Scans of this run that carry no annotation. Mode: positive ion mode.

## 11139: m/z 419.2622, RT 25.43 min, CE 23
372.042,57
228.965,100
177.214,48
175.094,47
115.014,49
113.073,47
111.967,49
60.009,46
58.004,46

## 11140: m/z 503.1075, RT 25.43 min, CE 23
497.483,37
431.187,35
420.488,32
415.036,100
396.476,35
367.189,42
299.061,78
281.053,36
225.861,35
207.841,33
195.035,35
193.025,41

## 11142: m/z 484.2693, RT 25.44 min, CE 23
484.276,100
373.672,28
346.970,28
284.336,32
228.966,67
160.798,33
125.005,28
85.013,33
54.954,27

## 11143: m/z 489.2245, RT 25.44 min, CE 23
489.225,100
418.995,6
400.986,5
248.046,5
228.970,7
203.242,6
98.961,5

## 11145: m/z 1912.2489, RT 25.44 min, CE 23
1149.575,93
867.052,87
824.964,79
343.895,76
209.894,85
186.727,100
164.887,72

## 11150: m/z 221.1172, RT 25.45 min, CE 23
221.117,100
202.089,8
90.976,18
64.911,4
60.922,4
54.058,4

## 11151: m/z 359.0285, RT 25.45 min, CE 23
332.126,16
269.261,16
228.971,100
228.956,38
210.032,17
202.089,29
185.839,16
96.961,19

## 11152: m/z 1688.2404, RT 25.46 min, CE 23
582.549,77
536.549,76
471.174,78
362.862,89
310.222,91
277.421,73
245.267,80
231.820,76
228.969,81
206.311,67
202.089,100
190.711,75

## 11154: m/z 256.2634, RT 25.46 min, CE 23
256.263,100
172.042,1

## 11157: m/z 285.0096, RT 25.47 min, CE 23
228.973,100
96.953,58

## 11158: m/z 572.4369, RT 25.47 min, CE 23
447.526,50
202.089,100
184.846,63
158.067,52
114.981,67
70.062,49
67.994,48

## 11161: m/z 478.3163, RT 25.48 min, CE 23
180.942,89
117.107,87
112.188,81
107.683,90
88.978,100
78.188,84
73.727,84
60.243,81

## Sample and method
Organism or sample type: Homo sapiens
Acquired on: Thermo Orbitrap Exploris 240
Treatment: HCMV infection (TB40/E-GFP)
Material: cultured fibroblast cells
Time: 48 hours post infection
Strain: HFF-hTERT fibroblasts
Sample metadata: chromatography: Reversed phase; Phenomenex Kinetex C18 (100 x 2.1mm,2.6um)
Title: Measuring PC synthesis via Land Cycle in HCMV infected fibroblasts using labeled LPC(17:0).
